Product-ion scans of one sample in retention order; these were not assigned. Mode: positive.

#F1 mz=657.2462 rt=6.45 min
above 15% of base peak:
105.032; 177.089; 657.241
below 15%:
123.042; 124.083; 133.083; 178.091; 399.179; 415.890; 637.387; 639.417; 641.476; 654.419; 655.445

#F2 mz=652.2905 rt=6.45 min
above 15% of base peak:
105.034; 177.090; 337.104; 338.105; 377.194
below 15%:
106.036; 123.041; 178.092; 254.141; 339.101; 365.136; 378.197; 649.343; 649.393

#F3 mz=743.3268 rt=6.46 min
above 15% of base peak:
743.323
below 15%:
105.033; 147.105; 177.087; 199.096; 367.134; 399.197; 400.199; 451.236; 545.245; 699.341; 729.531; 740.383; 741.407

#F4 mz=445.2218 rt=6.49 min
above 15% of base peak:
445.217
below 15%:
105.035; 137.136; 145.099; 166.095; 188.092; 221.145; 246.125; 247.096; 247.124; 248.216; 333.095; 425.335; 443.332

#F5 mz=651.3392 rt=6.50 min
above 15% of base peak:
337.102; 651.335
below 15%:
101.063; 111.042; 129.055; 146.088; 221.137; 338.104; 365.139; 631.351; 632.373; 648.383; 648.930; 649.446

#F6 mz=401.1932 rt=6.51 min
above 15% of base peak:
399.309; 401.192
below 15%:
101.061; 178.093; 179.180; 199.070; 210.119; 248.072; 262.235; 285.168; 308.012; 371.176; 399.095; 399.168

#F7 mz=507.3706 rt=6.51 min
above 15% of base peak:
133.084; 414.764; 415.269; 429.315; 430.319; 498.858; 499.349; 499.853; 501.334; 505.304; 505.865; 507.364
below 15%:
273.167; 327.193

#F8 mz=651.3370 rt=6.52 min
above 15% of base peak:
337.102; 651.334
below 15%:
133.083; 166.088; 177.087; 210.114; 254.137; 338.105; 365.131; 631.352; 647.457; 648.382; 648.930; 649.425

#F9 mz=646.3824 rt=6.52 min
above 15% of base peak:
111.043; 133.085; 337.101; 629.351; 630.354; 638.438; 646.378
below 15%:
129.053; 221.136; 283.259; 365.134; 459.274; 637.943; 640.418

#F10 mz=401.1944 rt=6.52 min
above 15% of base peak:
399.306; 401.191
below 15%:
105.072; 111.040; 121.104; 133.063; 154.049; 177.092; 221.136; 238.027; 255.228; 273.170; 362.206; 398.250

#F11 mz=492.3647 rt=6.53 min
above 15% of base peak:
133.086; 177.111; 483.848; 484.351; 484.851; 486.324; 486.827; 490.300; 492.362
below 15%:
298.742; 401.753; 422.967; 486.878; 489.271

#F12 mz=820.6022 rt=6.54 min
above 15% of base peak:
803.562; 820.600
below 15%:
133.084; 177.109; 219.120; 244.155; 309.183; 354.218; 529.324; 539.414; 594.951; 802.443; 804.570; 817.590

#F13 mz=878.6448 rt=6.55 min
above 15% of base peak:
878.639
below 15%:
123.042; 133.086; 142.069; 171.020; 335.151; 341.228; 469.240; 678.598; 690.354; 861.609; 862.616; 867.972; 876.622

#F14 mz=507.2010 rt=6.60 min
above 15% of base peak:
507.198
below 15%:
105.032; 106.036; 133.084; 144.074; 149.056; 163.075; 177.111; 199.125; 265.156; 309.190; 327.198; 385.161; 406.247

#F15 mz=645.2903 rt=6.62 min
above 15% of base peak:
133.084; 177.111; 254.143; 283.261; 284.264; 627.461; 645.285
below 15%:
102.066; 124.078; 199.124; 212.132; 221.136; 309.193; 628.470

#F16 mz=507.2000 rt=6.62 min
above 15% of base peak:
507.195
below 15%:
105.032; 105.066; 133.084; 163.075; 177.111; 199.124; 221.139; 243.145; 265.162; 271.255; 283.177; 327.203; 472.290

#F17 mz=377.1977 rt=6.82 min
above 15% of base peak:
177.090; 195.121; 377.194
below 15%:
105.032; 129.054; 133.084; 151.091; 178.093; 183.100; 196.128; 201.111; 202.113; 215.127; 341.268

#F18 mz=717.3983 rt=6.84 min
above 15% of base peak:
513.267; 717.395
below 15%:
111.046; 129.052; 201.113; 305.075; 359.126; 401.217; 478.293; 495.257; 496.257; 514.273; 515.267; 577.234

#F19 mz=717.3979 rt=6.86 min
above 15% of base peak:
495.254; 513.262; 717.392
below 15%:
101.059; 111.044; 133.084; 201.110; 273.169; 283.260; 305.073; 421.204; 423.197; 445.232; 496.261

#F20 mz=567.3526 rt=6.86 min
above 15% of base peak:
371.227; 553.429; 567.349
below 15%:
133.084; 177.112; 183.209; 221.138; 265.162; 283.258; 309.190; 315.285; 327.196; 372.234; 554.433

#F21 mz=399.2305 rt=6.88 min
above 15% of base peak:
105.033; 177.090
below 15%:
105.070; 106.036; 111.073; 123.043; 143.107; 171.025; 178.092; 196.123; 215.041; 327.066; 344.183; 397.233

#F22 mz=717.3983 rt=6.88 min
above 15% of base peak:
495.255; 717.395
below 15%:
101.056; 111.043; 129.055; 177.114; 201.109; 277.136; 423.195; 481.706; 496.259; 513.262; 514.264; 609.387

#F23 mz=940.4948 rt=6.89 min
above 15% of base peak:
105.033; 111.043; 177.089; 201.112; 377.194; 401.215; 777.401; 940.490
below 15%:
129.054; 178.094; 183.099; 569.260; 577.300; 923.462

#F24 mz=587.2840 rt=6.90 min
above 15% of base peak:
177.090; 587.282
below 15%:
105.032; 106.038; 111.043; 131.073; 133.083; 178.089; 210.117; 263.127; 281.252; 377.194; 379.202; 430.181

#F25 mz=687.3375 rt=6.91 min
above 15% of base peak:
687.334
below 15%:
105.032; 133.084; 143.104; 144.107; 177.089; 201.113; 227.125; 255.228; 283.263; 309.196; 343.209; 355.276; 565.290

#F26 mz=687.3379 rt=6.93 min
above 15% of base peak:
687.333
below 15%:
105.033; 143.110; 177.089; 177.109; 221.134; 255.227; 355.288; 371.231; 395.220; 415.236; 619.430; 651.438; 669.413

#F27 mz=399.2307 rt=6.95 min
above 15% of base peak:
105.032; 177.090; 178.092
below 15%:
106.036; 123.043; 171.088; 199.076; 227.106; 228.136; 323.098; 325.324; 364.317; 397.187; 397.294

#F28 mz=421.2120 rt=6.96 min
above 15% of base peak:
421.211
below 15%:
105.032; 133.085; 177.089; 195.121; 197.133; 240.161; 281.053; 289.059; 292.174; 323.109; 349.686; 365.137; 414.262

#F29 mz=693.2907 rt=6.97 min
above 15% of base peak:
105.033; 149.058; 311.291; 693.287
below 15%:
133.084; 166.089; 177.090; 177.108; 178.097; 188.107; 199.113; 221.135; 265.163; 312.294

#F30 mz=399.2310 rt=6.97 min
above 15% of base peak:
105.032; 177.090
below 15%:
82.068; 106.034; 123.043; 157.096; 165.126; 177.153; 178.093; 198.097; 259.066; 300.183; 349.195; 396.276

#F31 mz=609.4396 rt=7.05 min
above 15% of base peak:
163.075; 311.290; 531.386; 609.434
below 15%:
105.031; 133.085; 164.075; 177.087; 177.108; 199.126; 221.119; 265.163; 312.297; 600.921

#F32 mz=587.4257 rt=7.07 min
above 15% of base peak:
579.411; 587.424
below 15%:
124.077; 133.085; 265.167; 273.168; 305.887; 311.291; 343.225; 377.204; 378.197; 457.338; 578.909; 581.885

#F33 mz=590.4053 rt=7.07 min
above 15% of base peak:
133.083; 177.110; 271.172; 311.294; 377.193; 417.187; 481.156; 571.306; 578.912; 587.421; 587.925; 588.421; 590.400
below 15%:
579.919

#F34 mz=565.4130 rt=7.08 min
above 15% of base peak:
565.410
below 15%:
133.085; 327.255; 365.132; 421.234; 517.337; 545.370; 556.895; 557.401; 557.899; 559.374; 559.872; 562.389; 563.393

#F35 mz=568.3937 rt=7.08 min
above 15% of base peak:
133.086; 556.896; 557.403; 565.411; 565.912; 566.410; 568.386
below 15%:
177.110; 221.133; 285.276; 461.260; 472.301; 559.376; 559.885

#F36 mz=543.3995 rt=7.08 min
above 15% of base peak:
534.881; 535.383; 543.396
below 15%:
133.083; 177.112; 221.135; 267.167; 285.270; 327.260; 339.720; 527.358; 537.358; 537.860; 538.357

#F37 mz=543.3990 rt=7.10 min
above 15% of base peak:
534.882; 535.388; 543.397
below 15%:
133.085; 177.110; 285.274; 327.251; 337.109; 436.778; 437.265; 535.883; 537.360; 537.860; 538.363

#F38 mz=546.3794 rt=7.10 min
above 15% of base peak:
327.255; 534.881; 535.383; 535.883; 537.362; 543.394; 543.898; 544.402; 546.374
below 15%:
177.113; 333.192; 375.224; 439.254; 526.375

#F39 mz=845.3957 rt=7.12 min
above 15% of base peak:
845.392
below 15%:
105.033; 111.043; 177.091; 178.092; 311.292; 469.197; 545.235; 546.237; 746.561; 752.516; 841.435; 841.557; 842.445

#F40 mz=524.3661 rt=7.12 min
above 15% of base peak:
512.867; 513.372; 513.876; 515.348; 515.849; 521.209; 521.384; 521.885; 522.216; 522.382; 524.362
below 15%:
133.084; 415.263; 516.359

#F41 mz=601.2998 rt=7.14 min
above 15% of base peak:
177.089; 601.295
below 15%:
101.057; 102.065; 140.074; 178.088; 212.113; 258.108; 261.109; 311.293; 365.135; 455.368; 512.312; 599.387

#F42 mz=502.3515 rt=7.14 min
above 15% of base peak:
105.031; 177.090; 178.094; 201.108; 273.168; 328.184; 401.218; 490.851; 491.356; 493.335; 493.834; 499.369; 499.867; 502.347

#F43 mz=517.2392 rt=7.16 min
above 15% of base peak:
177.090; 457.173; 517.238
below 15%:
105.032; 111.042; 178.093; 201.112; 257.070; 273.170; 275.081; 377.194; 385.116; 439.166; 458.175

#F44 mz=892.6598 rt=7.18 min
above 15% of base peak:
892.655
below 15%:
129.059; 133.085; 175.132; 177.088; 311.292; 323.699; 495.257; 875.627; 876.642; 889.463; 889.550; 890.459; 890.559

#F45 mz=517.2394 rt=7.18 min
above 15% of base peak:
177.090; 377.196; 457.174; 517.236
below 15%:
105.033; 111.040; 123.041; 201.111; 257.069; 273.169; 275.078; 401.213; 448.231; 499.227

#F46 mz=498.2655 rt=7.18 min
above 15% of base peak:
105.032; 111.042; 177.089; 201.110; 273.171; 401.215; 496.388
below 15%:
202.115; 228.139; 255.155; 328.187; 328.688; 377.194; 473.273

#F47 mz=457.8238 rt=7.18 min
above 15% of base peak:
133.086; 351.200; 446.829; 447.332; 447.839; 449.309; 449.813; 455.181; 455.344; 455.847; 456.315; 457.821
below 15%:
351.695; 439.337

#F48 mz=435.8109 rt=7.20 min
above 15% of base peak:
251.046; 329.186; 424.817; 425.319; 425.816; 427.296; 427.800; 435.806
below 15%:
178.090; 221.152; 243.149; 254.140; 285.269; 433.832

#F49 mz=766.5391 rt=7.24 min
above 15% of base peak:
251.042; 766.532
below 15%:
133.083; 311.286; 378.188; 449.302; 451.301; 745.554; 746.461; 762.576; 763.024; 763.453; 763.580; 765.008

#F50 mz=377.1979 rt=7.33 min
above 15% of base peak:
105.032; 177.090; 377.194
below 15%:
111.043; 123.041; 153.067; 178.092; 183.101; 201.107; 203.068; 232.072; 250.083; 251.046; 255.156

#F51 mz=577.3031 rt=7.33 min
above 15% of base peak:
105.032; 177.089; 201.111; 273.169; 341.267; 342.270; 401.215; 541.370; 542.375; 559.384; 577.298
below 15%:
101.058; 274.173; 402.221

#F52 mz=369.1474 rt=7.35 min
above 15% of base peak:
105.033; 177.089; 361.086; 366.135; 367.137; 369.146
below 15%:
106.034; 123.043; 178.091; 195.073; 239.053; 257.065; 275.079; 367.236

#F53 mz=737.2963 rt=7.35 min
above 15% of base peak:
365.129; 737.293
below 15%:
108.083; 177.088; 269.711; 274.170; 295.069; 344.235; 366.134; 377.198; 392.218; 397.302; 421.192; 442.043

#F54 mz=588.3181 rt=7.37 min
above 15% of base peak:
105.032; 177.090; 283.262; 377.193
below 15%:
178.094; 254.133; 284.267; 378.196; 379.197; 451.253; 571.281; 580.372; 586.421; 588.314

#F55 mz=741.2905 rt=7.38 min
above 15% of base peak:
105.034; 111.040; 177.089; 327.257; 365.135; 366.140; 741.284
below 15%:
123.042; 129.054; 392.222; 401.215; 529.256; 601.324; 738.318

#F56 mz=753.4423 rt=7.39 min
above 15% of base peak:
365.134; 753.438
below 15%:
105.033; 163.073; 201.110; 251.044; 273.170; 343.150; 347.310; 366.138; 369.159; 441.207; 495.259; 641.312

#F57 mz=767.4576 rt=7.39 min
above 15% of base peak:
251.047; 767.454
below 15%:
187.144; 209.094; 243.158; 365.141; 375.213; 402.226; 443.262; 495.287; 641.323; 674.417; 695.408; 747.504

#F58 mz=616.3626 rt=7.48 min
above 15% of base peak:
105.032; 177.089; 377.194; 378.197; 599.334
below 15%:
101.058; 111.043; 123.042; 265.081; 379.199; 405.237; 459.174; 477.295; 600.336

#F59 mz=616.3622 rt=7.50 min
above 15% of base peak:
105.032; 177.090; 377.194; 378.198; 599.336
below 15%:
111.042; 178.092; 183.100; 201.110; 257.068; 265.084; 275.078; 477.292; 500.247

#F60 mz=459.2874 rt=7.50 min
above 15% of base peak:
145.121; 146.122; 175.015; 319.129; 320.131; 459.281
below 15%:
175.150; 181.013; 199.026; 263.069; 321.135; 415.187; 457.305; 457.353

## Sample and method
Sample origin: Homo sapiens
Instrument: maXis
Study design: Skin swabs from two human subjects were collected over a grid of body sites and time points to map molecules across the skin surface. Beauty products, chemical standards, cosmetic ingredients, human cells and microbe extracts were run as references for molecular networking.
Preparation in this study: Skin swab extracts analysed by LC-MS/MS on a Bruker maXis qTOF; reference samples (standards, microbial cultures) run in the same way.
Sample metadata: material: skin swab
Data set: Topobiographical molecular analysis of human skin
